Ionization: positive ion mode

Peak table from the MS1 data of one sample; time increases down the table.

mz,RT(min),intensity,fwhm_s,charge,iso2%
638.802,4.08,2.6e4,3,-,-
534.840,4.08,2.5e4,3,3,-
528.329,4.08,2.2e4,3,3,-
794.985,4.08,2.0e4,2,-,-
534.677,4.08,1.7e4,2,3,-
536.327,4.08,1.7e4,2,2,-
536.004,4.08,1.6e4,3,-,-
532.827,4.08,1.4e4,2,3,-
784.719,4.08,1.3e4,2,-,-
532.662,4.08,1.3e4,2,3,-
639.794,4.08,1.3e4,2,-,-
626.983,4.08,1.3e4,2,1,-
784.473,4.08,1.2e4,2,-,-
635.989,4.08,1.2e4,2,-,-
527.339,4.08,1.0e4,2,3,-
788.986,4.08,8.7e3,2,-,-
536.162,4.08,8.6e3,2,-,-
615.779,4.08,8.0e3,2,-,-
530.153,4.08,6.5e3,2,-,-
776.466,4.08,6.5e3,2,-,-
634.366,4.08,6.4e3,1,-,-
529.497,4.08,6.3e3,2,-,-
517.987,4.08,6.3e3,2,-,-
787.462,4.08,6.1e3,2,-,-
535.669,4.09,3.6e4,3,-,-
634.999,4.09,2.9e4,2,-,-
647.607,4.09,2.8e4,3,-,-
643.602,4.09,2.7e4,3,-,-
535.502,4.09,2.7e4,2,3,-
639.991,4.09,2.6e4,2,-,-
634.597,4.09,1.9e4,3,-,-
643.401,4.09,1.9e4,3,-,-
532.007,4.09,1.7e4,2,-,-
795.727,4.09,1.7e4,2,-,-
539.344,4.09,1.6e4,2,-,-
648.600,4.09,1.6e4,2,-,-
644.005,4.09,1.6e4,2,-,-
635.197,4.09,1.3e4,2,-,-
532.174,4.09,1.3e4,2,-,-
644.794,4.09,1.2e4,2,-,-
539.174,4.09,1.2e4,2,3,-
795.970,4.09,1.1e4,2,-,-
624.583,4.09,9.7e3,2,-,-
633.587,4.09,9.6e3,2,-,-
624.780,4.09,8.1e3,2,-,-
640.969,4.09,6.5e3,2,-,-
785.219,4.09,5.4e3,2,-,-
648.402,4.09,3.6e4,3,-,-
542.838,4.09,3.6e4,3,3,-
816.250,4.09,3.4e4,2,2,-
805.242,4.09,3.3e4,3,2,-
643.805,4.09,2.5e4,2,-,-
542.015,4.09,2.4e4,3,3,-
543.832,4.09,2.3e4,3,3,-
543.344,4.09,2.2e4,2,-,-
543.669,4.09,2.2e4,2,3,-
540.169,4.09,2.0e4,3,-,-
657.407,4.09,1.9e4,2,-,-
546.516,4.09,1.6e4,2,3,-
652.808,4.09,1.4e4,2,-,-
544.661,4.09,1.2e4,2,-,-
633.386,4.09,1.0e4,2,-,-
651.394,4.09,9.6e3,2,-,-
642.393,4.09,8.8e3,2,-,-
544.493,4.09,8.2e3,1,-,-
628.190,4.09,7.8e3,2,-,-
541.160,4.09,7.1e3,2,-,-
798.214,4.09,7.0e3,1,-,-
652.407,4.10,3.0e4,3,-,-
658.001,4.10,2.9e4,3,-,-
656.413,4.10,2.9e4,3,-,-
652.610,4.10,2.7e4,2,-,-
549.351,4.10,2.5e4,3,2,-
816.998,4.10,2.5e4,2,-,-
546.679,4.10,2.4e4,3,3,-
547.503,4.10,2.2e4,3,-,-
652.204,4.10,1.9e4,2,-,-
666.213,4.10,1.7e4,2,-,-
817.736,4.10,1.6e4,2,-,-
552.165,4.10,1.2e4,2,-,-
553.167,4.10,1.2e4,2,2,-
653.600,4.10,1.2e4,1,-,-
541.000,4.10,1.1e4,2,-,-
645.798,4.10,8.4e3,1,-,-
556.686,4.10,3.5e4,2,3,-
827.255,4.10,3.4e4,3,2,-
551.175,4.10,3.4e4,2,-,-
554.021,4.10,3.1e4,2,2,-
665.221,4.10,3.0e4,2,-,-
661.213,4.10,2.9e4,2,-,-
661.415,4.10,2.9e4,2,-,-
554.187,4.10,2.7e4,2,-,-
551.003,4.10,2.6e4,2,3,-
561.353,4.10,2.4e4,3,3,-
554.841,4.10,2.3e4,2,3,-
550.020,4.10,2.0e4,3,-,-
554.676,4.10,2.0e4,2,3,-
547.337,4.10,2.0e4,3,3,-
675.018,4.10,1.8e4,2,-,-
828.745,4.10,1.8e4,2,-,-
828.994,4.10,1.7e4,2,-,-
661.008,4.10,1.6e4,2,-,-
817.989,4.10,1.5e4,2,-,-
559.169,4.10,1.5e4,2,-,-
662.204,4.10,1.4e4,2,-,-
661.615,4.10,1.4e4,2,-,-
555.669,4.10,1.4e4,2,-,-
667.006,4.10,1.4e4,2,-,-
553.849,4.10,1.2e4,1,2,-
662.403,4.10,1.2e4,2,-,-
810.999,4.10,1.1e4,1,2,-
820.479,4.10,9.7e3,2,-,-
139.987,4.10,8.5e3,47,-,-
565.680,4.11,3.6e4,2,3,-
565.354,4.11,3.6e4,2,-,-
838.261,4.11,3.4e4,3,2,-
675.212,4.11,3.1e4,2,-,-
562.181,4.11,3.0e4,2,-,-
670.021,4.11,2.7e4,2,-,-
562.014,4.11,2.2e4,1,3,-
561.184,4.11,1.9e4,2,3,-
566.671,4.11,1.8e4,2,-,-
670.417,4.11,1.6e4,3,-,-
669.814,4.11,1.5e4,2,-,-
840.001,4.11,1.4e4,2,-,-
671.008,4.11,1.4e4,2,-,-
560.672,4.11,1.4e4,2,-,-
842.490,4.11,1.2e4,2,-,-
831.231,4.11,1.1e4,2,2,-
568.174,4.11,1.0e4,2,-,-
660.002,4.11,1.0e4,1,-,-
568.691,4.12,3.5e4,2,3,-
568.858,4.12,2.9e4,2,-,-
569.518,4.12,2.9e4,2,-,-
678.824,4.12,2.8e4,3,-,-
684.017,4.12,2.8e4,3,-,-
679.026,4.12,2.6e4,2,-,-
682.835,4.12,2.6e4,3,-,-
670.218,4.12,2.5e4,3,-,-
674.027,4.12,2.5e4,3,-,-
850.754,4.12,1.8e4,2,-,-
692.628,4.12,1.7e4,2,-,-
574.178,4.12,1.7e4,2,-,-
679.224,4.12,1.6e4,2,-,-
683.822,4.12,1.6e4,2,-,-
575.679,4.12,1.3e4,2,-,-
562.525,4.12,1.2e4,2,-,-
563.174,4.12,1.2e4,2,-,-
567.677,4.12,1.1e4,2,3,-
853.497,4.12,1.1e4,2,-,-
569.852,4.12,1.1e4,2,2,-
570.687,4.12,9.7e3,2,-,-
842.743,4.12,9.5e3,2,-,-
663.407,4.12,9.2e3,2,-,-
691.635,4.12,3.0e4,2,-,-
687.629,4.12,2.4e4,3,-,-
568.532,4.12,2.3e4,2,-,-
569.349,4.12,2.1e4,2,3,-
580.854,4.12,2.0e4,2,-,-
861.762,4.12,1.8e4,2,-,-
582.684,4.12,1.8e4,2,-,-
678.617,4.12,1.7e4,2,-,-
577.191,4.12,1.5e4,2,-,-
575.863,4.12,1.5e4,2,-,-
575.185,4.12,1.5e4,2,-,-
688.031,4.12,1.5e4,2,-,-
574.017,4.12,1.5e4,2,-,-
862.007,4.12,1.4e4,2,-,-
864.505,4.12,1.4e4,1,-,-
864.250,4.12,1.3e4,1,-,-
582.522,4.12,1.2e4,2,-,-
589.856,4.12,1.2e4,1,3,-
570.177,4.12,1.1e4,2,-,-
853.242,4.12,1.0e4,2,2,-
697.423,4.12,8.7e3,2,-,-
860.277,4.13,3.5e4,2,2,-
701.233,4.13,3.4e4,3,1,-
576.855,4.13,2.9e4,3,-,-
579.366,4.13,2.8e4,3,-,-
576.689,4.13,2.7e4,2,3,-
696.433,4.13,2.4e4,3,-,-
700.441,4.13,2.4e4,3,-,-
687.829,4.13,2.2e4,2,-,-
581.179,4.13,2.0e4,2,-,-
693.422,4.13,1.8e4,2,-,-
577.680,4.13,1.6e4,2,-,-
872.521,4.13,1.6e4,2,2,-
701.432,4.13,1.6e4,2,-,-
687.424,4.13,1.5e4,2,-,-
679.420,4.13,1.3e4,2,-,-
688.618,4.13,1.2e4,2,-,-
597.531,4.13,1.0e4,1,-,-
701.828,4.13,3.3e4,2,-,-
584.192,4.13,3.3e4,2,1,-
583.370,4.13,3.0e4,2,3,-
693.222,4.13,2.7e4,3,-,-
702.027,4.13,2.7e4,3,-,-
696.635,4.13,2.1e4,2,-,-
705.240,4.13,2.1e4,2,-,-
590.540,4.13,2.1e4,2,3,-
701.628,4.13,2.1e4,2,-,-
705.439,4.13,2.1e4,2,-,-
872.764,4.13,2.0e4,3,-,-
585.036,4.13,1.8e4,2,-,-
584.022,4.13,1.8e4,3,3,-
710.238,4.13,1.6e4,2,-,-
589.694,4.13,1.6e4,2,3,-
597.361,4.13,1.3e4,2,3,-
875.763,4.13,1.3e4,2,-,-
711.030,4.13,1.3e4,2,-,-
581.036,4.13,1.2e4,2,-,-
886.772,4.13,1.1e4,2,-,-
598.207,4.14,3.6e4,2,-,-
710.631,4.14,3.3e4,2,-,-
893.293,4.14,3.0e4,3,2,-
591.535,4.14,3.0e4,3,-,-
601.381,4.14,2.8e4,2,-,-
591.364,4.14,2.7e4,3,3,-
709.246,4.14,2.4e4,3,-,-
588.684,4.14,2.3e4,2,-,-
710.832,4.14,2.2e4,3,-,-
714.043,4.14,2.0e4,2,-,-
597.871,4.14,2.0e4,3,-,-
883.774,4.14,1.8e4,2,-,-
894.779,4.14,1.7e4,2,-,-
591.187,4.14,1.7e4,3,-,-
714.245,4.14,1.7e4,2,-,-
603.195,4.14,1.7e4,2,3,-
714.443,4.14,1.6e4,2,-,-
719.046,4.14,1.5e4,1,-,-
592.690,4.14,1.4e4,2,-,-
592.531,4.14,1.3e4,2,-,-
582.187,4.14,1.3e4,2,-,-
592.187,4.14,1.2e4,2,-,-
767.471,4.14,1.0e4,7,-,-
718.843,4.14,3.4e4,3,-,-
892.051,4.14,3.3e4,3,1,82
605.379,4.14,3.1e4,3,3,-
719.435,4.14,2.8e4,2,-,-
598.865,4.14,2.8e4,3,3,-
598.700,4.14,2.6e4,2,3,-
718.053,4.14,2.6e4,3,-,-
604.696,4.14,2.1e4,2,-,-
605.210,4.14,2.1e4,2,-,-
606.035,4.14,2.0e4,2,3,-
599.695,4.14,2.0e4,2,-,-
612.202,4.14,1.7e4,2,-,-
905.789,4.14,1.5e4,2,-,-
613.201,4.14,1.4e4,2,3,-
723.443,4.14,1.3e4,5,-,-
603.697,4.14,1.2e4,1,-,-
736.455,4.15,3.4e4,3,-,-
727.645,4.15,3.3e4,2,-,-
606.204,4.15,3.2e4,3,-,-
903.058,4.15,3.2e4,3,1,80
612.882,4.15,3.1e4,3,1,-
609.555,4.15,3.1e4,3,-,-
914.062,4.15,3.1e4,3,2,-
728.240,4.15,2.9e4,2,-,-
726.857,4.15,2.4e4,2,-,-
723.047,4.15,2.0e4,3,-,-
610.700,4.15,1.9e4,3,-,-
731.854,4.15,1.6e4,1,-,-
611.703,4.15,1.5e4,2,3,-
917.042,4.15,1.3e4,2,-,-
727.849,4.15,1.3e4,2,-,-
604.371,4.15,1.2e4,2,-,-
619.375,4.15,1.2e4,2,3,-
735.857,4.15,3.4e4,3,-,-
620.055,4.15,3.1e4,2,-,-
734.860,4.15,3.1e4,2,-,-
744.661,4.15,3.0e4,3,-,-
613.057,4.15,2.8e4,2,-,-
737.046,4.15,2.4e4,3,-,-
620.708,4.15,2.0e4,3,2,-
737.247,4.15,2.0e4,2,-,-
735.659,4.15,2.0e4,2,-,-
612.556,4.15,1.8e4,1,-,-
613.376,4.15,1.8e4,2,3,-
736.849,4.15,1.7e4,2,-,-
619.208,4.15,1.7e4,2,3,-
916.795,4.15,1.5e4,2,-,-
618.206,4.15,1.5e4,2,-,-
537.334,4.15,1.5e4,2,-,-
740.458,4.15,1.4e4,2,-,-
745.460,4.15,1.3e4,2,-,-
731.654,4.15,1.3e4,2,-,-
531.759,4.15,9.1e3,2,-,-
926.561,4.16,3.6e4,3,2,-
753.072,4.16,3.6e4,3,-,-
624.382,4.16,3.2e4,2,3,-
620.222,4.16,3.2e4,2,-,-
623.394,4.16,3.0e4,3,-,-
743.663,4.16,2.8e4,2,-,-
925.069,4.16,2.7e4,3,1,76
753.464,4.16,2.6e4,3,1,-
745.257,4.16,2.5e4,2,1,-
543.486,4.16,2.1e4,3,-,-
620.882,4.16,2.1e4,2,3,-
627.228,4.16,2.0e4,2,3,-
626.711,4.16,2.0e4,3,-,-
744.468,4.16,1.9e4,2,-,-
745.851,4.16,1.8e4,2,-,-
620.388,4.16,1.7e4,2,-,-
632.713,4.16,1.6e4,3,-,-
634.214,4.16,1.6e4,2,-,-
537.191,4.16,1.5e4,2,-,-
628.565,4.16,1.5e4,3,-,-
634.051,4.16,1.4e4,2,-,-
537.759,4.16,1.4e4,2,-,-
621.710,4.16,1.4e4,2,-,-
745.653,4.16,1.4e4,2,-,-
927.802,4.16,1.3e4,2,-,-
928.047,4.16,1.3e4,2,-,-
619.884,4.16,1.3e4,2,-,-
534.758,4.16,1.2e4,1,-,-
754.264,4.16,1.1e4,1,-,-
749.465,4.16,1.1e4,2,-,-
937.571,4.16,3.6e4,2,-,-
634.896,4.16,3.1e4,3,-,-
948.574,4.16,3.0e4,3,2,-
637.404,4.16,2.9e4,3,-,-
752.472,4.16,2.6e4,2,-,-
627.392,4.16,2.5e4,2,3,-
754.063,4.16,2.5e4,2,-,-
937.318,4.16,2.4e4,3,2,-
628.212,4.16,2.4e4,2,-,-
642.230,4.16,2.4e4,2,-,-
624.883,4.16,2.1e4,3,-,-
543.629,4.16,2.1e4,3,-,-
936.078,4.16,2.1e4,2,1,97
762.866,4.16,1.9e4,2,-,-
544.191,4.16,1.8e4,2,-,-
549.630,4.16,1.7e4,2,-,-
544.050,4.16,1.6e4,1,-,-
762.076,4.16,1.5e4,2,-,-
550.483,4.16,1.5e4,2,-,-
542.920,4.16,1.4e4,2,-,-
625.209,4.16,1.4e4,2,2,-
544.336,4.16,1.3e4,3,-,-
639.719,4.16,1.3e4,2,2,-
542.779,4.16,1.3e4,2,-,-
543.343,4.16,1.3e4,3,-,-
546.775,4.16,1.2e4,2,-,-
541.050,4.16,1.2e4,2,-,-
629.053,4.16,1.1e4,2,-,-
537.050,4.16,1.1e4,2,-,-
958.593,4.17,3.5e4,3,-,-
762.468,4.17,3.5e4,3,1,-
639.391,4.17,3.3e4,2,-,-
638.072,4.17,3.2e4,2,-,-
762.668,4.17,3.2e4,2,1,-
771.272,4.17,3.1e4,3,-,-
761.878,4.17,3.1e4,2,-,-
549.773,4.17,3.1e4,2,-,-
771.477,4.17,3.0e4,3,-,-
556.205,4.17,2.7e4,2,-,-
959.580,4.17,2.5e4,2,2,-
762.269,4.17,2.5e4,2,1,-
549.916,4.17,2.4e4,2,-,-
635.073,4.17,2.2e4,2,-,-
638.895,4.17,2.1e4,2,-,-
635.389,4.17,2.0e4,3,3,-
646.398,4.17,2.0e4,2,3,-
947.083,4.17,1.9e4,2,1,104
635.556,4.17,1.8e4,3,-,-
770.077,4.17,1.7e4,2,-,-
549.072,4.17,1.7e4,2,-,-
556.347,4.17,1.6e4,3,-,-
550.063,4.17,1.6e4,2,-,-
772.470,4.17,1.4e4,2,-,-
641.223,4.17,1.4e4,2,2,-
634.571,4.17,1.3e4,1,-,-
555.643,4.17,1.3e4,2,-,-
553.774,4.17,1.3e4,2,-,-
548.919,4.17,1.2e4,1,-,-
556.492,4.17,1.2e4,1,-,-
547.482,4.17,1.2e4,1,-,-
949.817,4.17,1.1e4,2,-,-
646.069,4.17,3.5e4,3,2,-
644.739,4.17,3.4e4,2,3,-
969.600,4.17,3.4e4,3,-,-
779.086,4.17,3.4e4,3,-,-
779.285,4.17,3.4e4,2,-,-
652.905,4.17,3.2e4,3,3,-
958.342,4.17,3.2e4,3,2,-
780.278,4.17,2.6e4,3,-,-
556.063,4.17,2.5e4,3,-,-
970.840,4.17,2.5e4,2,-,-
562.351,4.17,2.5e4,2,-,-
556.771,4.17,2.4e4,2,-,-
642.073,4.17,2.2e4,2,-,-
970.588,4.17,2.1e4,3,-,-
771.077,4.17,2.1e4,3,-,-
562.637,4.17,2.1e4,2,-,-
561.786,4.17,2.1e4,3,-,-
555.921,4.17,2.0e4,2,-,-
639.557,4.17,1.9e4,2,-,-
561.645,4.17,1.9e4,2,-,-
959.334,4.17,1.9e4,2,1,-
